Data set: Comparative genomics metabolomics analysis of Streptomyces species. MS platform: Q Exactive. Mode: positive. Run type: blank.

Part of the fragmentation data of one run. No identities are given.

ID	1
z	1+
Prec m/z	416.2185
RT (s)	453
70.0659 Th, 6
84.0450 Th, 3
86.0970 Th, 2
98.0604 Th, 3
139.0730 Th, 3
178.8846 Th, 2
184.0759 Th, 100
185.0837 Th, 6
186.0923 Th, 4
226.1229 Th, 24
269.1284 Th, 31
287.1386 Th, 8
353.1486 Th, 28

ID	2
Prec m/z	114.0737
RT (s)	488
71.0298 Th, 12
72.0451 Th, 3
72.0814 Th, 2
72.9378 Th, 32
73.0475 Th, 21
80.0351 Th, 2
86.0606 Th, 3
90.9483 Th, 22
91.0579 Th, 100
93.0372 Th, 4
96.0813 Th, 2
108.9587 Th, 11
114.0739 Th, 5

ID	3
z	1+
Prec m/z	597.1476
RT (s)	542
148.0134 Th, 2
190.0475 Th, 11
204.0632 Th, 24
388.1394 Th, 100

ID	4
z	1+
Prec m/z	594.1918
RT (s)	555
70.0658 Th, 4
80.0501 Th, 5
97.0108 Th, 3
100.0221 Th, 4
104.0498 Th, 3
105.0576 Th, 4
113.0056 Th, 4
134.0603 Th, 4
136.0217 Th, 55
138.0372 Th, 20
154.0322 Th, 8
160.0762 Th, 6
164.0161 Th, 11
166.0324 Th, 10
178.0502 Th, 6
180.0649 Th, 8
182.0271 Th, 35
182.0810 Th, 11
184.0432 Th, 5
192.0118 Th, 7
210.0218 Th, 33
226.1216 Th, 3
228.0326 Th, 100
349.1548 Th, 3
366.1588 Th, 12
367.1662 Th, 17
576.1734 Th, 4
594.1875 Th, 21

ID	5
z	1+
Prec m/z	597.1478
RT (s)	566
190.0477 Th, 11
204.0633 Th, 25
388.1396 Th, 100

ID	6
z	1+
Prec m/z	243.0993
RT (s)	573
71.0862 Th, 3
72.0814 Th, 3
75.0446 Th, 2
81.0705 Th, 2
83.0862 Th, 2
84.0452 Th, 2
86.0970 Th, 14
95.0860 Th, 3
97.0653 Th, 3
98.9847 Th, 100
116.9948 Th, 5
120.0811 Th, 2
152.0583 Th, 4
153.0549 Th, 2
173.0211 Th, 16
225.0556 Th, 2

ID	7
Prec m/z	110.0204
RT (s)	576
72.9378 Th, 6
77.9994 Th, 8
87.0046 Th, 100
90.9482 Th, 5
96.0098 Th, 9

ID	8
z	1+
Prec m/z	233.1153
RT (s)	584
74.0607 Th, 6
86.0971 Th, 6
91.0550 Th, 10
93.0707 Th, 11
95.0500 Th, 8
105.0708 Th, 15
107.0857 Th, 8
111.0445 Th, 8
119.0859 Th, 9
131.0504 Th, 7
133.1016 Th, 8
145.0656 Th, 9
145.1020 Th, 10
149.0605 Th, 12
159.0814 Th, 7
159.1176 Th, 8
173.0969 Th, 8
177.0548 Th, 7
177.0918 Th, 11
187.0760 Th, 15
187.1118 Th, 7
191.0342 Th, 8
191.0706 Th, 11
191.1077 Th, 8
205.0500 Th, 13
205.0869 Th, 7
215.0700 Th, 11
233.1149 Th, 100

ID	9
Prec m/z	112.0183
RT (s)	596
70.0659 Th, 5
70.9426 Th, 18
79.9973 Th, 3
84.0530 Th, 2
84.0814 Th, 3
88.0048 Th, 8
88.9529 Th, 10
89.0025 Th, 100
94.0657 Th, 2
97.0101 Th, 4
98.0078 Th, 68
100.0115 Th, 7
106.9633 Th, 6
107.0130 Th, 4
112.0221 Th, 2

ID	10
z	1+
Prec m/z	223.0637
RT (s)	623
79.0548 Th, 11
81.0704 Th, 14
91.0581 Th, 13
93.0703 Th, 26
95.0860 Th, 11
105.0700 Th, 17
107.0861 Th, 22
109.1015 Th, 20
119.0854 Th, 16
121.1016 Th, 21
123.0805 Th, 19
123.1171 Th, 11
131.0858 Th, 19
145.1012 Th, 10
147.1176 Th, 15
149.0960 Th, 11
161.0601 Th, 12
163.0755 Th, 15
163.1483 Th, 11
165.1277 Th, 15
177.0553 Th, 11
177.0908 Th, 20
187.0755 Th, 18
205.0498 Th, 12
205.0860 Th, 12
207.0326 Th, 11
209.0116 Th, 16
223.0631 Th, 100

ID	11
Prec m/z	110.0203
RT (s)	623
72.9378 Th, 5
77.9994 Th, 9
87.0046 Th, 100
90.9482 Th, 5
96.0098 Th, 8

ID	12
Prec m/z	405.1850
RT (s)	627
70.0657 Th, 2
86.0970 Th, 4
120.0807 Th, 2
135.0053 Th, 3
159.0918 Th, 2
160.0373 Th, 2
162.0162 Th, 17
174.0533 Th, 5
183.0914 Th, 3
184.0758 Th, 37
198.0913 Th, 4
202.0475 Th, 10
203.0554 Th, 65
204.0633 Th, 77
206.0578 Th, 7
207.0658 Th, 21
226.1221 Th, 2
228.0628 Th, 2
241.1540 Th, 3
251.1173 Th, 2
302.0784 Th, 3
321.1212 Th, 8
377.1469 Th, 4
387.1322 Th, 87
387.1782 Th, 15
405.1893 Th, 100

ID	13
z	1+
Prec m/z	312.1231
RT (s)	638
70.0660 Th, 11
81.0705 Th, 4
86.0975 Th, 11
95.0500 Th, 20
109.1019 Th, 5
120.0815 Th, 5
128.1074 Th, 5
138.0554 Th, 5
141.0186 Th, 6
160.0753 Th, 5
170.0609 Th, 5
180.0809 Th, 100
186.0898 Th, 6
194.0973 Th, 13
202.0863 Th, 5
206.0969 Th, 8
208.0351 Th, 10
209.0846 Th, 14
222.0918 Th, 55
223.0995 Th, 43
224.1071 Th, 7
234.0921 Th, 15
238.1193 Th, 5
240.1851 Th, 5
252.0988 Th, 21
262.9997 Th, 5
294.1130 Th, 13
312.1221 Th, 58

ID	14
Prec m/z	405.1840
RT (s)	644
135.0053 Th, 6
162.0163 Th, 29
174.0528 Th, 6
184.0758 Th, 52
202.0475 Th, 17
203.0554 Th, 100
204.0633 Th, 100
206.0579 Th, 10
207.0656 Th, 28
226.1228 Th, 3
302.0791 Th, 4
377.1482 Th, 5
387.1322 Th, 67
387.1785 Th, 13
405.1895 Th, 82

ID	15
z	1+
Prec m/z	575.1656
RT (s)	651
98.0604 Th, 4
140.0706 Th, 5
160.0757 Th, 29
182.0812 Th, 36
184.0753 Th, 3
225.1147 Th, 5
226.1224 Th, 12
366.1573 Th, 100
388.1396 Th, 2

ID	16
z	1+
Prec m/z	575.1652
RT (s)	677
98.0605 Th, 5
140.0705 Th, 5
160.0757 Th, 27
182.0812 Th, 36
184.0755 Th, 2
225.1151 Th, 4
226.1225 Th, 11
366.1574 Th, 100
575.1666 Th, 2

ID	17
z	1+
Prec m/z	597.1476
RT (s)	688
190.0477 Th, 12
204.0633 Th, 24
205.0712 Th, 2
388.1396 Th, 100

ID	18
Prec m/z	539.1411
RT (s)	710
70.0659 Th, 3
98.0606 Th, 5
140.0709 Th, 3
160.0754 Th, 2
182.0813 Th, 21
184.0764 Th, 5
196.1116 Th, 3
251.1181 Th, 7
296.1025 Th, 2
367.1620 Th, 2
369.0845 Th, 97
383.1002 Th, 48
384.1080 Th, 100
385.1156 Th, 18
392.1597 Th, 15
419.2245 Th, 5
521.1774 Th, 3

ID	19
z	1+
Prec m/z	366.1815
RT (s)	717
70.0658 Th, 6
81.0340 Th, 3
95.0859 Th, 6
98.0605 Th, 20
120.0810 Th, 20
121.0844 Th, 15
123.0806 Th, 7
136.0757 Th, 4
138.0187 Th, 19
138.0911 Th, 3
140.0707 Th, 21
143.0341 Th, 7
154.0500 Th, 3
156.0293 Th, 9
159.0918 Th, 19
160.0758 Th, 21
164.0700 Th, 5
181.1056 Th, 3
182.0813 Th, 100
185.1069 Th, 3
198.1129 Th, 4
225.1385 Th, 27
226.1237 Th, 5
234.1121 Th, 7
242.1021 Th, 12
320.1855 Th, 10
324.1429 Th, 3
348.1419 Th, 7

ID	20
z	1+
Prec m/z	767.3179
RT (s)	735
76.0942 Th, 5
95.0016 Th, 6
159.0923 Th, 9
184.0739 Th, 8
225.1401 Th, 7
270.1607 Th, 9
271.1621 Th, 7
292.1427 Th, 100
293.1452 Th, 46
318.1227 Th, 26
319.1248 Th, 13
371.0628 Th, 7
371.1362 Th, 13
372.1405 Th, 11
376.1648 Th, 9
377.1640 Th, 15
383.0997 Th, 10
384.1021 Th, 19
388.1647 Th, 58
389.1686 Th, 43
390.1486 Th, 8
401.1093 Th, 8
402.1468 Th, 9
403.1505 Th, 12
414.1404 Th, 17
415.1451 Th, 17
684.2985 Th, 52
732.6719 Th, 7

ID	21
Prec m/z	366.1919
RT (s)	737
81.0341 Th, 14
95.0860 Th, 21
98.0606 Th, 10
112.0396 Th, 12
120.0810 Th, 9
121.0845 Th, 7
123.0807 Th, 34
126.0553 Th, 7
138.0187 Th, 100
138.0915 Th, 9
140.0344 Th, 5
140.0707 Th, 11
154.0501 Th, 20
156.0292 Th, 47
159.0917 Th, 11
160.0759 Th, 10
164.0701 Th, 5
182.0814 Th, 53
198.1125 Th, 20
202.1073 Th, 7
224.0918 Th, 9
225.1387 Th, 15
234.1126 Th, 46
242.1024 Th, 71
288.1080 Th, 12
320.1856 Th, 56
348.1444 Th, 5
366.1891 Th, 84

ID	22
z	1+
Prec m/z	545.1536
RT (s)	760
70.0657 Th, 2
81.0342 Th, 2
98.0604 Th, 3
123.0422 Th, 2
140.0701 Th, 3
181.0842 Th, 2
182.0814 Th, 25
184.0759 Th, 3
197.0449 Th, 62
204.0633 Th, 4
209.0799 Th, 3
214.0486 Th, 8
228.0632 Th, 28
229.0710 Th, 21
250.0878 Th, 2
293.1253 Th, 2
359.1316 Th, 2
374.1238 Th, 9
377.1488 Th, 3
385.1136 Th, 4
386.1230 Th, 5
388.1377 Th, 5
390.1453 Th, 4
403.1267 Th, 54
404.1342 Th, 4
469.1366 Th, 3
527.1298 Th, 3
545.1515 Th, 100

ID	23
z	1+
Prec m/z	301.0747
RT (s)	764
70.0657 Th, 11
81.0705 Th, 8
88.0396 Th, 7
98.0608 Th, 16
105.0335 Th, 7
107.0856 Th, 10
109.0653 Th, 10
116.0709 Th, 6
119.0857 Th, 6
126.0553 Th, 10
130.0648 Th, 13
142.0496 Th, 11
155.1093 Th, 7
207.0654 Th, 7
211.0870 Th, 9
255.1496 Th, 20
283.0365 Th, 12
301.0748 Th, 100

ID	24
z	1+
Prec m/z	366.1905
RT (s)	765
81.0342 Th, 14
81.0705 Th, 5
95.0860 Th, 23
98.0605 Th, 12
112.0397 Th, 12
123.0807 Th, 39
126.0551 Th, 7
138.0187 Th, 100
138.0914 Th, 9
140.0345 Th, 6
140.0706 Th, 12
154.0500 Th, 21
156.0292 Th, 52
159.0918 Th, 14
160.0759 Th, 9
182.0814 Th, 58
198.1126 Th, 20
202.1076 Th, 9
224.0917 Th, 9
225.1384 Th, 16
226.1053 Th, 5
234.1125 Th, 49
242.1023 Th, 76
288.1081 Th, 11
320.1857 Th, 58
348.1442 Th, 6
348.1837 Th, 6
366.1891 Th, 91

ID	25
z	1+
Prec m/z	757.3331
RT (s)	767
70.0659 Th, 2
98.0606 Th, 11
136.0764 Th, 2
140.0706 Th, 11
143.0340 Th, 4
159.0919 Th, 4
164.0710 Th, 3
182.0813 Th, 61
185.0712 Th, 9
251.1180 Th, 39
349.1551 Th, 3
366.1812 Th, 25
392.1605 Th, 100

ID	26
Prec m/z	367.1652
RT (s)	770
98.0604 Th, 4
123.0808 Th, 3
138.0186 Th, 6
139.0220 Th, 3
140.0705 Th, 4
148.0754 Th, 3
156.0287 Th, 3
158.0966 Th, 2
160.0757 Th, 28
182.0814 Th, 18
183.0849 Th, 4
184.0755 Th, 3
190.0864 Th, 5
192.0658 Th, 2
214.1223 Th, 2
226.1229 Th, 11
235.1146 Th, 4
242.1021 Th, 3
243.1056 Th, 3
265.1318 Th, 2
266.1173 Th, 8
279.1489 Th, 2
307.1440 Th, 7
321.1901 Th, 5
325.1535 Th, 5
349.1544 Th, 16
350.1387 Th, 3
367.1640 Th, 100

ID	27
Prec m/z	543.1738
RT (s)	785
70.0659 Th, 3
81.0344 Th, 3
123.0428 Th, 4
137.0240 Th, 9
182.0585 Th, 4
182.0817 Th, 8
184.0761 Th, 3
190.0484 Th, 4
204.0642 Th, 11
214.0482 Th, 3
229.0714 Th, 9
332.0518 Th, 15
333.0608 Th, 11
361.0559 Th, 14
367.1683 Th, 3
369.0848 Th, 48
384.1086 Th, 61
387.1310 Th, 8
388.1393 Th, 100
389.1483 Th, 5
525.1358 Th, 3
543.1775 Th, 48

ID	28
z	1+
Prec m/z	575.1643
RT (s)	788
98.0607 Th, 4
140.0706 Th, 4
160.0758 Th, 29
182.0814 Th, 33
184.0758 Th, 3
192.0664 Th, 2
225.1141 Th, 4
226.1224 Th, 11
366.1575 Th, 100
386.1243 Th, 4
387.1311 Th, 3
388.1397 Th, 4
575.1691 Th, 4

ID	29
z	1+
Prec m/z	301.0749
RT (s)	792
70.0659 Th, 9
86.0970 Th, 7
98.0608 Th, 7
114.8444 Th, 6
126.0557 Th, 11
131.0690 Th, 6
142.0508 Th, 7
211.0868 Th, 9
255.1499 Th, 16
301.0756 Th, 100

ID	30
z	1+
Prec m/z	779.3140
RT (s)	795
159.0918 Th, 9
182.0811 Th, 9
184.0732 Th, 6
204.0633 Th, 3
210.1279 Th, 3
225.1390 Th, 8
229.0714 Th, 3
251.1183 Th, 4
366.1809 Th, 13
371.1358 Th, 11
388.1632 Th, 100
414.1427 Th, 66
779.3219 Th, 7

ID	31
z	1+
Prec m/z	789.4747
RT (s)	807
87.0447 Th, 62
99.0812 Th, 55
115.0759 Th, 73
117.0914 Th, 54
133.0861 Th, 48
182.0811 Th, 72
184.0744 Th, 100
237.1093 Th, 65
251.1187 Th, 75
296.1398 Th, 85
380.1617 Th, 80
392.1608 Th, 100
411.1506 Th, 38
415.9464 Th, 33
470.8075 Th, 35
617.5081 Th, 36
746.4819 Th, 75

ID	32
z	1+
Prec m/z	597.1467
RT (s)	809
190.0476 Th, 11
204.0632 Th, 26
205.0727 Th, 2
387.1323 Th, 2
388.1394 Th, 100

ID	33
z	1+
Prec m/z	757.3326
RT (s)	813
98.0605 Th, 11
136.0757 Th, 3
140.0704 Th, 10
143.0338 Th, 3
159.0919 Th, 4
164.0702 Th, 3
182.0812 Th, 62
185.0709 Th, 10
251.1179 Th, 39
349.1546 Th, 3
366.1812 Th, 25
375.1312 Th, 2
392.1603 Th, 100

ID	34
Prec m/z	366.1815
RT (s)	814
70.0658 Th, 5
95.0861 Th, 4
98.0605 Th, 17
112.0399 Th, 2
123.0808 Th, 6
136.0761 Th, 3
138.0187 Th, 13
138.0918 Th, 4
140.0707 Th, 16
143.0344 Th, 7
154.0499 Th, 3
156.0290 Th, 5
159.0918 Th, 21
160.0759 Th, 9
160.0986 Th, 2
164.0704 Th, 5
182.0813 Th, 82
210.0921 Th, 3
211.0954 Th, 3
225.1386 Th, 21
226.1233 Th, 2
234.1128 Th, 6
242.1026 Th, 8
320.1854 Th, 7
324.1426 Th, 3
348.1416 Th, 7
349.1544 Th, 3
366.1860 Th, 100

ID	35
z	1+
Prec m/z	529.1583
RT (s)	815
122.0602 Th, 2
148.0127 Th, 2
182.0817 Th, 9
184.0748 Th, 5
190.0474 Th, 13
204.0633 Th, 30
205.0692 Th, 2
207.0650 Th, 3
226.1223 Th, 4
369.0819 Th, 5
375.1273 Th, 5
384.1071 Th, 6
387.1316 Th, 10
388.1394 Th, 100
461.1279 Th, 3
511.1443 Th, 9
529.1540 Th, 45

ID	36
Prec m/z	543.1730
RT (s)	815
71.0767 Th, 2
88.0765 Th, 4
123.0418 Th, 5
137.0235 Th, 5
182.0582 Th, 5
182.0817 Th, 7
190.0478 Th, 4
204.0635 Th, 7
204.9745 Th, 3
209.0787 Th, 3
229.0714 Th, 5
257.2678 Th, 4
332.0529 Th, 6
333.0599 Th, 9
361.0555 Th, 17
369.0409 Th, 5
369.0847 Th, 69
384.1082 Th, 100
387.1337 Th, 4
388.1393 Th, 86
429.2505 Th, 3
511.1435 Th, 5
543.1790 Th, 55

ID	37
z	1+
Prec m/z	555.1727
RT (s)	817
82.9167 Th, 2
140.0708 Th, 2
175.9144 Th, 2
182.0820 Th, 7
184.0752 Th, 3
204.0636 Th, 4
235.1307 Th, 2
237.1110 Th, 3
369.0879 Th, 3
384.1086 Th, 5
388.1415 Th, 4
509.1671 Th, 12
519.1573 Th, 2
537.1629 Th, 64
555.1741 Th, 100

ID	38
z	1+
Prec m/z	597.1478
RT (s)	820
190.0475 Th, 12
204.0634 Th, 26
207.0659 Th, 2
387.1319 Th, 2
388.1395 Th, 100

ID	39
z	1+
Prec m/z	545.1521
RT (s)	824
123.0419 Th, 5
170.0948 Th, 1
182.0811 Th, 6
190.0471 Th, 2
197.0449 Th, 70
204.0631 Th, 2
214.0469 Th, 10
228.0632 Th, 34
229.0712 Th, 25
336.1412 Th, 2
370.0909 Th, 2
374.1245 Th, 4
385.1148 Th, 4
386.1151 Th, 4
388.1396 Th, 3
390.1458 Th, 2
403.1263 Th, 62
545.1527 Th, 100

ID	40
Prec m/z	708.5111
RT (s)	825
87.0445 Th, 4
89.0598 Th, 2
99.0803 Th, 2
115.0753 Th, 3
117.0914 Th, 3
147.1166 Th, 3
236.1490 Th, 2
251.0468 Th, 6
327.0780 Th, 76
383.1406 Th, 47
439.2032 Th, 66
495.2659 Th, 100
551.3284 Th, 51
607.3913 Th, 83
663.4540 Th, 58

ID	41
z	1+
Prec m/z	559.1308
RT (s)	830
81.0307 Th, 1
120.0804 Th, 1
148.0127 Th, 1
182.0577 Th, 2
182.0806 Th, 3
190.0472 Th, 3
204.0636 Th, 9
229.0703 Th, 3
265.1063 Th, 1
288.8396 Th, 1
371.0988 Th, 1
385.1165 Th, 7
386.1241 Th, 18
387.1301 Th, 2
388.1390 Th, 43
417.1382 Th, 1
418.0960 Th, 2
418.1501 Th, 26
513.1605 Th, 4
559.1291 Th, 100

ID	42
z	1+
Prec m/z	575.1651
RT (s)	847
98.0604 Th, 5
140.0709 Th, 6
160.0758 Th, 32
182.0814 Th, 36
184.0757 Th, 3
185.0837 Th, 3
225.1148 Th, 3
226.1230 Th, 13
366.1574 Th, 100
388.1400 Th, 4
575.1636 Th, 3

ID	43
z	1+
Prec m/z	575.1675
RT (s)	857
98.0609 Th, 4
140.0707 Th, 4
160.0758 Th, 32
182.0814 Th, 35
184.0762 Th, 3
185.0830 Th, 2
225.1150 Th, 3
226.1228 Th, 14
366.1575 Th, 100
388.1390 Th, 4

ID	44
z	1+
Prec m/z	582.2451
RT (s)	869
160.0759 Th, 9
168.0658 Th, 3
184.0760 Th, 6
223.0635 Th, 3
226.1222 Th, 4
253.1334 Th, 2
281.2949 Th, 5
282.2793 Th, 18
283.2633 Th, 7
299.3057 Th, 3
321.0876 Th, 5
346.1317 Th, 8
349.1180 Th, 8
363.1342 Th, 9
364.1418 Th, 100
505.1604 Th, 42
537.1859 Th, 5
537.5328 Th, 4

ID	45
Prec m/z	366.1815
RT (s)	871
70.0658 Th, 5
98.0605 Th, 18
123.0808 Th, 4
125.0235 Th, 3
136.0760 Th, 3
138.0185 Th, 8
138.0914 Th, 5
140.0707 Th, 15
143.0338 Th, 5
156.0293 Th, 4
159.0916 Th, 33
160.0759 Th, 13
160.0990 Th, 4
164.0707 Th, 6
182.0813 Th, 85
183.0860 Th, 3
184.0762 Th, 3
184.0966 Th, 3
211.0959 Th, 4
225.1384 Th, 23
226.1228 Th, 3
234.1127 Th, 4
242.1026 Th, 5
320.1828 Th, 4
324.1420 Th, 4
348.1418 Th, 8
349.1556 Th, 5
366.1866 Th, 100

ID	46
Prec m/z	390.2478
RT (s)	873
71.0496 Th, 57
72.0731 Th, 45
77.9974 Th, 48
97.0653 Th, 100
99.0160 Th, 55
99.0447 Th, 65
101.0600 Th, 62
111.0809 Th, 61
125.0604 Th, 64
245.9799 Th, 57
349.2704 Th, 98
358.7306 Th, 56
390.2505 Th, 82

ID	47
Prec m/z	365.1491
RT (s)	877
70.0659 Th, 6
98.0606 Th, 10
136.0762 Th, 4
140.0707 Th, 14
143.0338 Th, 8
159.0917 Th, 19
168.0813 Th, 4
182.0819 Th, 43
182.0972 Th, 12
183.0919 Th, 24
184.0765 Th, 22
184.1002 Th, 21
185.0842 Th, 4
196.0753 Th, 5
210.0918 Th, 19
211.0865 Th, 5
224.1315 Th, 4
225.1390 Th, 9
236.0714 Th, 4
236.1064 Th, 5
253.1323 Th, 5
277.1346 Th, 4
281.0931 Th, 3
305.1293 Th, 4
322.1335 Th, 3
323.1390 Th, 14
347.1390 Th, 32
365.1458 Th, 100

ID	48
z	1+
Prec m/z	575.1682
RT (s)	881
91.9189 Th, 2
98.0608 Th, 5
140.0713 Th, 6
143.0344 Th, 2
160.0759 Th, 29
182.0812 Th, 35
184.0758 Th, 4
192.0661 Th, 3
225.1147 Th, 6
226.1226 Th, 10
348.1081 Th, 2
363.1312 Th, 2
366.1574 Th, 100
377.1499 Th, 3
388.1419 Th, 5
530.1619 Th, 3
541.8366 Th, 2
575.1618 Th, 6

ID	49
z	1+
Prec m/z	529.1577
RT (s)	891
122.0601 Th, 3
148.0134 Th, 2
182.0812 Th, 8
184.0756 Th, 9
190.0475 Th, 12
204.0632 Th, 29
206.0811 Th, 2
226.1225 Th, 4
305.0954 Th, 2
347.1026 Th, 5
362.1264 Th, 9
364.1419 Th, 3
375.1294 Th, 4
384.1112 Th, 3
387.1306 Th, 11
388.1393 Th, 100
511.1455 Th, 3
529.1570 Th, 38

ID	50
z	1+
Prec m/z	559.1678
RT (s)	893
182.0580 Th, 7
182.0818 Th, 3
190.0473 Th, 6
204.0634 Th, 10
214.0471 Th, 3
229.0708 Th, 8
385.1151 Th, 16
386.1234 Th, 45
386.1736 Th, 2
388.1394 Th, 94
417.1407 Th, 4
418.1499 Th, 100
513.1669 Th, 3
517.2799 Th, 2
527.1360 Th, 2
559.1677 Th, 28

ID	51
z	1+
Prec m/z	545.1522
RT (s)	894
182.0814 Th, 4
184.0753 Th, 3
190.0470 Th, 1
197.0447 Th, 69
206.1182 Th, 4
214.0470 Th, 9
228.0631 Th, 34
229.0709 Th, 26
229.0930 Th, 2
361.1176 Th, 1
365.1519 Th, 1
374.1240 Th, 2
385.1167 Th, 2
388.1400 Th, 2
403.1262 Th, 60
545.1525 Th, 100
